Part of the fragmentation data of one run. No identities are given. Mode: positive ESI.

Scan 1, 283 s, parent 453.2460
107.086 89
137.059 97
159.083 89
177.122 89
185.127 97
187.009 121
201.124 109
209.139 97
211.142 97
225.084 97
227.129 433
233.156 97
251.123 105
261.830 113
295.156 93
303.126 89
321.200 101
323.170 89
338.143 89
364.663 117
367.108 97
393.184 93
437.267 125
450.277 105
451.203 170
451.235 146
451.264 138
453.246 999

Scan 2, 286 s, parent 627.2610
121.101 70
125.056 73
131.083 67
146.101 70
160.120 70
181.123 70
209.093 67
227.132 73
245.073 73
245.137 88
249.067 70
313.096 137
317.155 73
321.218 104
351.261 70
352.122 79
381.233 70
507.257 73
554.426 70
557.295 76
575.349 82
577.248 70
607.299 91
617.694 73
625.253 73
625.320 94
625.360 85
627.262 999

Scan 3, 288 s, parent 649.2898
105.067 108
107.085 93
111.042 90
122.079 97
155.070 284
156.068 144
157.105 122
163.072 104
173.079 133
217.105 341
227.129 122
249.145 93
298.205 93
335.217 546
336.221 151
337.102 999
338.107 506
355.716 108
365.130 172
446.703 93
467.222 97
468.205 93
550.514 97
595.498 93
605.274 108
613.309 108
629.352 136
647.365 187

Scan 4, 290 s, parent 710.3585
103.077 65
119.089 76
125.058 109
133.101 68
134.105 68
155.071 117
158.106 71
175.112 68
179.104 123
199.060 65
215.133 68
217.126 68
220.122 87
232.145 82
256.160 87
310.172 76
335.202 82
351.216 98
365.136 999
366.140 330
367.143 101
371.229 74
381.215 68
385.183 71
395.236 74
471.977 74
558.252 68
699.776 68

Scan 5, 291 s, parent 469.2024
119.085 154
127.076 57
137.094 77
141.110 57
142.073 55
147.116 64
148.093 57
213.121 67
223.144 55
227.048 57
228.128 59
233.078 87
242.138 57
250.062 59
261.113 121
265.141 55
294.214 55
326.176 62
335.145 72
349.122 69
351.213 77
365.122 59
367.176 82
409.185 134
429.163 74
435.279 94
467.266 102
469.204 999

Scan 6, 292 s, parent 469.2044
105.069 138
109.062 60
119.083 42
120.097 49
137.098 44
137.132 49
145.102 48
177.093 46
187.110 42
213.092 44
237.185 53
261.111 94
276.179 42
283.138 51
289.136 65
290.149 44
312.157 42
320.132 48
334.152 42
355.795 49
399.294 60
409.179 125
415.254 42
425.219 42
434.294 78
437.257 48
467.252 46
469.205 999

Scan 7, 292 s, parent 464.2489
91.055 175
105.069 158
109.068 82
112.116 86
119.085 220
122.080 89
122.098 89
122.145 82
123.087 86
131.090 86
147.116 999
148.121 199
151.115 175
155.106 82
163.082 86
166.127 82
207.139 285
227.128 137
243.051 100
248.133 86
262.178 82
306.155 82
327.180 206
367.100 89
381.691 89
387.199 838
388.205 100
449.211 100

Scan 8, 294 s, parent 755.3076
95.084 73
105.070 77
107.084 63
109.068 69
117.068 89
131.083 63
133.063 61
157.101 65
165.068 73
166.074 57
173.089 69
193.107 101
195.115 168
220.133 57
246.098 59
253.155 123
335.210 59
365.139 69
455.197 59
515.227 97
575.343 57
613.289 79
614.287 57
695.290 93
751.367 67
753.280 63
753.378 65
755.308 999

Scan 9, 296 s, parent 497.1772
95.086 110
99.046 91
105.069 88
132.093 88
151.080 95
153.129 84
161.057 84
171.034 84
181.036 84
200.079 88
205.159 110
219.114 88
261.107 344
271.170 99
279.164 124
286.096 95
297.202 117
321.186 102
337.190 91
357.162 106
365.221 102
416.126 95
427.275 128
477.192 88
483.326 102
495.265 110
495.294 165
497.179 999

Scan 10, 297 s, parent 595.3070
97.103 40
105.036 71
122.079 42
135.101 42
145.110 42
155.113 47
161.125 47
163.115 40
187.113 42
209.080 60
237.136 40
243.094 42
265.138 66
279.153 87
283.095 45
285.108 42
286.194 44
293.151 42
337.106 142
347.178 40
393.231 52
407.195 63
409.218 50
545.395 40
557.297 85
592.325 60
593.326 155
595.308 999

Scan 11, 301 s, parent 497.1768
101.057 93
125.094 103
135.115 86
164.117 86
183.099 189
191.140 110
205.126 80
235.129 100
260.099 129
261.110 395
275.173 83
305.182 80
325.176 86
337.103 80
338.147 90
383.063 83
389.118 80
397.298 86
445.289 93
460.300 86
479.178 86
479.353 86
494.236 103
494.290 100
495.142 96
495.255 139
495.326 86
497.177 999

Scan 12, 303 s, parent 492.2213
105.032 537
117.092 373
149.022 116
149.060 999
160.027 68
183.058 86
193.055 71
193.084 777
194.094 101
207.056 71
211.096 136
211.133 80
219.137 68
237.075 113
261.110 107
265.104 184
269.112 89
271.165 107
299.981 77
341.100 433
342.105 80
350.188 71
449.215 77
457.313 77
458.269 95
473.317 95
489.319 119
490.294 89

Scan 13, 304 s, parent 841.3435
105.069 47
106.076 41
117.071 41
130.075 48
131.085 65
152.080 41
179.084 67
181.097 41
189.128 48
229.081 43
279.172 50
291.207 65
339.189 67
421.199 72
481.220 81
497.299 56
511.281 50
541.242 141
559.296 51
566.361 41
593.380 56
601.260 47
721.301 44
782.330 59
837.393 51
839.383 41
839.452 51
841.346 999

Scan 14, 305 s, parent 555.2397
117.069 68
118.075 46
119.083 70
125.094 45
127.112 75
131.080 63
144.113 51
145.101 70
157.093 70
173.133 68
181.084 66
187.105 46
189.049 46
215.139 61
227.128 56
227.163 50
245.136 60
337.097 50
367.249 56
399.239 61
435.198 60
455.269 108
495.220 99
503.329 53
537.337 104
539.359 56
553.328 71
555.241 999

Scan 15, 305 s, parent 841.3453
117.068 69
129.066 57
141.072 47
143.082 55
145.058 45
145.098 76
149.093 47
155.084 59
157.100 80
165.127 57
166.073 45
178.076 67
183.112 45
195.114 61
221.128 83
223.153 59
233.134 66
243.035 45
243.147 45
251.139 69
279.172 69
340.190 45
417.254 54
481.226 144
837.480 64
839.316 67
839.422 48
841.342 999

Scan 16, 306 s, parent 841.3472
117.066 79
131.085 81
135.115 52
155.083 75
181.099 63
193.100 77
196.118 77
221.131 55
281.149 77
335.159 52
365.145 57
422.194 52
460.233 55
464.350 65
470.078 55
481.219 69
497.347 55
507.284 55
533.266 55
541.250 87
601.258 54
602.267 67
661.267 69
721.290 67
837.398 54
838.400 77
838.496 65
841.346 999

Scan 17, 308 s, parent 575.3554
121.098 211
125.095 320
227.126 738
246.137 139
261.108 325
262.111 148
293.203 211
337.099 999
337.226 190
338.108 240
347.177 139
355.215 156
365.134 299
368.205 148
369.221 152
388.234 164
389.248 173
397.213 131
399.229 181
415.234 228
429.252 139
437.241 152
455.256 270
519.319 169
537.338 135
539.276 143
539.333 211
555.350 223

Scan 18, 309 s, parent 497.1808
123.080 78
129.069 75
146.106 78
166.168 75
195.102 75
196.989 81
203.173 118
221.223 84
231.210 78
240.177 90
245.138 81
255.070 81
261.110 258
262.115 78
295.195 125
303.077 93
323.223 75
328.304 75
339.156 84
385.182 84
416.170 75
458.167 78
459.273 143
461.287 106
464.311 128
479.265 90
495.289 156
497.176 999

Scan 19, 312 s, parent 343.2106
96.087 46
99.084 54
105.033 423
113.099 48
115.055 44
122.950 48
126.096 46
139.009 46
153.018 44
155.108 86
163.075 999
164.077 142
165.076 86
171.103 46
174.093 42
175.107 77
207.054 42
209.117 73
227.125 78
245.066 42
247.085 44
263.073 42
279.188 44
287.140 48
297.205 80
309.210 55
325.199 136
343.214 67

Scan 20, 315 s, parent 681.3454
123.081 54
252.157 54
257.100 54
275.139 56
291.159 60
321.114 70
336.219 68
337.104 614
337.238 70
338.107 122
365.135 999
366.139 249
367.144 95
367.210 68
369.181 74
369.257 66
386.166 62
455.095 56
560.401 52
562.256 54
593.249 56
643.370 84
652.593 54
677.382 62
679.329 64
679.381 152
679.454 64
681.348 268

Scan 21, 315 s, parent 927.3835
95.050 61
107.049 74
117.071 76
131.085 108
145.100 83
157.100 65
167.081 69
179.086 54
189.119 54
206.109 78
305.187 70
323.193 92
366.218 87
508.239 58
545.265 61
567.252 94
627.274 58
679.976 69
687.307 61
747.309 61
792.000 63
923.016 202
923.398 58
923.437 67
924.022 56
924.439 70
924.520 63
927.382 999

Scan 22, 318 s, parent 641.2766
105.071 76
117.070 91
130.075 76
131.085 95
135.077 51
143.082 89
175.112 63
199.146 139
237.109 53
245.113 55
289.168 57
295.224 63
300.289 76
301.156 59
325.128 53
335.214 76
337.107 99
417.209 59
444.278 61
450.290 82
467.165 61
492.306 57
521.226 67
607.369 89
623.348 72
639.335 143
639.372 80
641.275 999

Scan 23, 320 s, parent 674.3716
133.104 168
147.107 119
149.062 333
163.074 184
227.126 360
228.133 138
331.185 188
332.149 191
335.223 130
337.105 765
338.106 142
343.155 165
363.214 111
365.137 999
365.197 195
365.872 115
397.228 283
415.231 302
416.229 210
451.226 138
469.239 479
621.324 145
639.333 314
640.344 138
657.356 172
671.388 115
672.365 145
674.379 142

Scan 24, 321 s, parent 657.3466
118.073 61
125.085 63
149.059 155
179.006 63
184.066 61
209.038 74
227.126 105
228.130 57
229.065 57
274.151 63
283.089 61
285.068 61
334.093 111
337.104 491
338.107 816
339.110 999
340.111 567
341.112 87
351.257 72
397.219 72
415.235 96
469.244 227
497.303 59
503.236 63
619.339 79
639.331 105
639.395 72
641.368 74

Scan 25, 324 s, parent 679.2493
105.028 20
121.100 21
122.082 21
145.101 26
151.118 29
163.077 34
184.071 21
251.075 20
251.126 20
252.170 20
264.166 21
285.095 26
325.188 21
335.187 22
337.104 595
338.108 121
339.104 25
363.213 32
365.135 999
365.193 23
365.229 35
366.139 334
367.137 50
381.125 23
410.692 23
453.239 27
644.396 21
646.365 29

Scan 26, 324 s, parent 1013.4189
105.069 59
117.069 97
129.071 70
137.098 59
141.071 59
187.110 63
193.102 79
221.133 106
223.117 61
227.133 65
275.155 61
291.196 63
317.062 68
320.189 68
331.198 95
452.236 77
533.252 70
595.420 61
653.290 142
654.303 99
713.317 122
714.317 81
773.328 83
782.377 65
833.348 160
853.462 70
1011.754 63
1013.417 999

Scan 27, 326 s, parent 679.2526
109.100 34
145.099 21
183.099 21
184.079 21
191.107 27
209.047 21
217.138 23
270.120 21
333.171 34
337.102 460
338.105 178
339.107 21
365.135 999
365.216 27
366.136 138
366.177 30
367.136 31
459.299 21
505.266 21
645.372 21
677.351 27
677.388 41

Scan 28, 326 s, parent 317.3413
105.032 227
106.037 21
109.100 25
119.084 24
149.059 999
150.063 225

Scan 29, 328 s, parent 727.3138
92.061 41
95.086 44
107.088 41
123.081 51
133.101 53
135.082 71
135.114 63
145.098 124
159.115 75
169.095 57
181.116 59
199.130 51
225.163 45
227.121 42
273.186 45
286.177 42
337.109 83
349.129 42
353.201 51
406.235 42
411.233 47
412.231 51
572.334 42
713.448 51
723.370 45
725.283 51
725.386 62
727.314 999

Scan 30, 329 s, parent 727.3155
111.079 99
125.094 124
129.069 140
133.100 83
139.078 92
143.084 181
145.094 86
155.084 115
163.109 83
187.101 102
215.144 83
217.047 92
226.168 127
227.128 153
233.114 83
255.111 111
273.157 86
275.199 86
337.102 181
352.880 92
399.226 108
411.233 153
440.264 83
693.404 111
724.460 102
725.367 108
725.404 213
727.315 999

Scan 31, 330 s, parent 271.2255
93.071 134
95.088 73
97.102 118
99.042 76
105.032 187
119.083 101
121.101 160
123.116 123
133.099 131
137.095 92
147.118 221
149.059 999
151.064 84
151.146 115
161.132 104
165.122 106
175.148 168
180.154 78
191.176 109
192.103 76
193.160 120
207.174 98
215.185 76
217.195 201
218.195 76
235.171 145
235.206 238
251.200 92

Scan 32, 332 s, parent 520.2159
105.033 274
124.999 60
145.067 51
149.059 999
150.062 162
163.073 85
171.107 51
183.034 51
184.073 138
193.083 183
194.087 66
197.120 55
223.126 57
229.216 60
237.145 51
276.123 51
293.102 417
294.107 121
304.078 51
329.166 77
337.125 227
351.222 51
360.262 74
361.163 51
395.216 51
403.218 55
518.350 57
520.215 70

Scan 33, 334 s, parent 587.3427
79.940 130
109.103 126
125.093 228
227.126 518
228.130 204
232.132 126
243.161 159
245.143 114
262.187 110
315.115 118
317.268 163
381.224 204
382.227 167
397.219 375
399.239 999
400.240 192
410.320 110
415.228 310
469.173 135
533.320 159
535.323 130
551.322 269
552.344 163
567.341 110
569.338 697
570.341 347
571.330 118
585.361 114

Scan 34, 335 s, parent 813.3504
105.069 59
115.053 64
117.068 96
119.082 64
121.103 61
131.085 53
141.072 62
143.085 110
155.081 43
170.101 50
181.098 61
195.116 64
205.053 43
227.125 59
233.112 48
251.179 122
252.187 62
304.189 56
311.201 56
328.189 51
453.215 98
501.272 53
513.245 77
567.284 58
809.421 54
810.389 78
811.388 45
813.352 999

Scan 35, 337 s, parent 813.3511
130.069 66
131.086 106
135.117 64
147.080 61
155.084 66
157.102 61
167.092 75
181.101 118
183.120 59
195.118 75
209.130 73
223.146 73
251.119 64
251.173 49
252.178 56
275.258 54
359.212 54
372.223 64
453.225 50
513.248 73
573.266 50
732.372 50
741.393 54
753.338 54
763.312 54
810.424 52
811.424 63
813.351 999

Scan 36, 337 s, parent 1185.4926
167.083 115
219.116 102
247.148 104
259.150 167
269.156 112
303.165 159
326.188 112
365.209 148
385.206 115
443.254 135
586.272 93
597.396 96
765.346 140
767.352 107
825.366 135
826.354 154
885.396 192
886.388 121
945.402 184
946.402 189
1005.430 414
1006.429 192
1065.452 360
1066.454 187
1125.472 195
1126.474 154
1181.539 283
1185.490 999

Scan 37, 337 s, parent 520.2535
95.086 82
101.065 79
105.033 404
107.086 92
117.090 237
149.022 105
163.075 999
164.075 131
167.084 145
167.107 82
207.063 158
221.117 108
222.119 128
243.168 89
261.095 82
262.119 85
265.108 79
271.131 79
282.078 82
326.656 82
329.227 92
330.184 85
368.205 108
369.140 92
446.207 82
485.369 92
503.221 135
517.309 122

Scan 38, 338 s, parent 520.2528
104.105 378
105.033 637
117.090 157
125.000 185
143.082 102
147.112 102
149.018 161
153.099 98
155.103 173
163.074 999
164.077 173
184.073 476
207.064 118
221.118 161
243.152 106
254.077 98
265.107 153
275.191 102
277.178 106
293.219 102
323.153 169
413.328 106
427.178 134
471.333 98
483.331 193
502.329 130
517.320 153
518.321 110

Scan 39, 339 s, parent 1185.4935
119.084 61
125.058 92
133.100 64
143.085 68
193.102 79
207.113 101
217.098 70
221.131 77
243.115 64
385.223 75
397.219 66
443.257 68
503.277 84
705.320 79
825.364 202
826.375 95
827.354 70
885.387 149
886.391 138
945.405 180
946.414 72
1005.419 158
1006.431 121
1065.458 230
1066.456 99
1125.469 163
1181.552 162
1185.493 999

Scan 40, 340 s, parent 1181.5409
125.060 177
131.085 251
183.116 211
193.101 299
205.098 251
209.130 217
220.110 272
253.159 217
259.145 333
271.146 347
329.191 245
383.235 326
443.259 306
563.289 245
573.228 190
705.323 387
765.342 299
825.363 245
885.384 564
945.409 401
946.410 306
1005.426 469
1006.446 211
1065.452 360
1066.450 190
1125.471 306
1178.723 190
1181.548 999

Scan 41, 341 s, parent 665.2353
106.072 65
125.094 101
143.087 91
186.132 65
227.180 72
263.073 70
289.175 93
295.224 65
302.669 65
318.125 78
335.217 96
337.104 652
338.109 235
351.118 999
352.120 277
353.124 101
365.136 122
366.135 85
425.177 67
458.678 65
473.289 65
511.295 67
535.256 72
536.609 67
625.396 75
627.406 83
662.417 70
663.342 132

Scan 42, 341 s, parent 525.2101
107.090 101
109.100 87
149.057 94
150.100 83
155.110 112
161.095 94
181.082 87
181.116 90
184.152 83
189.125 87
199.130 87
222.150 83
223.123 90
227.129 108
237.179 83
241.071 87
250.191 97
251.164 87
253.153 112
277.128 108
307.225 90
359.265 94
371.237 105
377.225 101
430.280 87
454.231 94
464.264 87
525.209 999

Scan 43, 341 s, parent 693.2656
167.108 77
196.086 74
202.123 102
213.047 77
222.132 84
227.125 121
229.157 87
261.126 87
299.182 118
330.690 90
335.210 77
351.119 996
352.121 250
353.087 80
365.132 999
366.142 210
367.137 96
371.253 87
377.229 90
455.304 99
475.295 80
525.198 77
637.355 77
646.417 93
648.339 87
657.391 80
690.383 118
691.427 102

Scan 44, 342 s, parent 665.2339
125.094 46
193.119 44
201.126 46
225.129 51
227.124 108
234.879 47
245.185 53
255.172 47
257.074 47
286.143 46
301.101 47
335.691 53
337.105 953
337.238 68
338.104 305
339.107 68
351.119 999
352.123 413
353.124 60
362.150 46
365.134 68
399.695 46
569.341 46
611.432 46
637.345 47
650.390 51
663.340 135
663.383 46

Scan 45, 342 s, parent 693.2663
107.084 61
109.105 41
127.076 34
133.096 48
145.101 35
171.113 53
234.191 35
265.079 34
309.130 37
351.117 483
352.123 157
363.206 56
365.135 999
366.138 184
369.091 56
381.267 35
385.209 42
387.198 33
392.746 35
485.292 34
530.291 33
582.965 40
649.676 33
655.386 46
657.402 35
659.418 41
673.461 35
691.389 45

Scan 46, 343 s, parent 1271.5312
117.071 102
143.083 93
217.100 84
221.130 106
229.102 86
259.147 86
271.143 80
590.321 131
791.372 120
792.359 102
852.383 93
911.401 142
971.422 160
973.411 86
1031.454 117
1032.445 157
1091.471 193
1092.464 160
1151.482 310
1152.487 244
1153.494 244
1211.522 401
1212.517 206
1213.518 91
1214.507 86
1267.576 153
1268.578 137
1271.536 999

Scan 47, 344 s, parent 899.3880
105.069 78
117.068 71
128.060 64
131.086 83
134.110 57
153.069 83
155.084 55
157.100 121
171.116 57
183.114 66
191.080 54
195.120 82
197.130 75
207.113 82
222.135 83
237.138 66
277.189 111
337.217 121
397.245 64
457.263 59
479.242 108
518.280 68
539.257 71
587.357 61
818.378 76
850.841 66
896.437 71
899.388 999

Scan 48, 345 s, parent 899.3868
109.064 44
117.071 47
129.066 42
131.087 43
157.103 34
159.114 36
195.120 40
221.135 39
277.190 64
335.181 39
337.220 46
338.223 63
397.232 47
539.258 45
599.282 53
719.337 39
759.353 33
770.098 34
818.382 55
819.399 43
847.526 42
849.344 51
849.844 42
850.347 33
895.432 73
896.440 87
896.523 39
899.388 999

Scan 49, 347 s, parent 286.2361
95.083 52
103.055 68
105.032 536
106.038 89
111.114 55
135.076 55
137.128 46
141.129 66
145.103 55
155.103 46
163.075 999
164.078 319
177.167 48
179.142 75
193.191 46
215.178 48
217.194 89
218.198 46
233.190 46
235.207 214
245.048 46
251.198 155
252.209 84
255.137 46
269.207 78
270.222 59
279.154 55
284.297 57

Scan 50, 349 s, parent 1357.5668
145.106 87
205.100 77
313.194 79
318.210 58
495.291 79
555.303 73
616.314 89
675.351 98
818.367 56
997.443 60
998.462 62
1057.456 77
1058.473 73
1117.488 199
1177.508 125
1178.509 123
1237.528 220
1238.528 162
1239.540 137
1297.537 490
1298.543 230
1299.550 143
1300.546 64
1352.615 58
1353.614 73
1354.622 81
1355.583 129
1357.569 999

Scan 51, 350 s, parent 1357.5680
169.101 69
247.143 63
556.302 54
615.323 46
627.321 46
675.360 76
795.403 48
877.410 49
878.386 51
997.449 58
998.446 46
1057.453 87
1058.452 63
1117.481 127
1177.494 112
1178.486 152
1178.531 97
1237.520 223
1238.522 124
1239.490 61
1239.537 56
1240.534 48
1297.544 282
1298.548 124
1300.519 76
1353.610 166
1354.638 48
1357.570 999

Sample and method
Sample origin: Homo sapiens
Acquired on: maXis
Material: skin swab
Data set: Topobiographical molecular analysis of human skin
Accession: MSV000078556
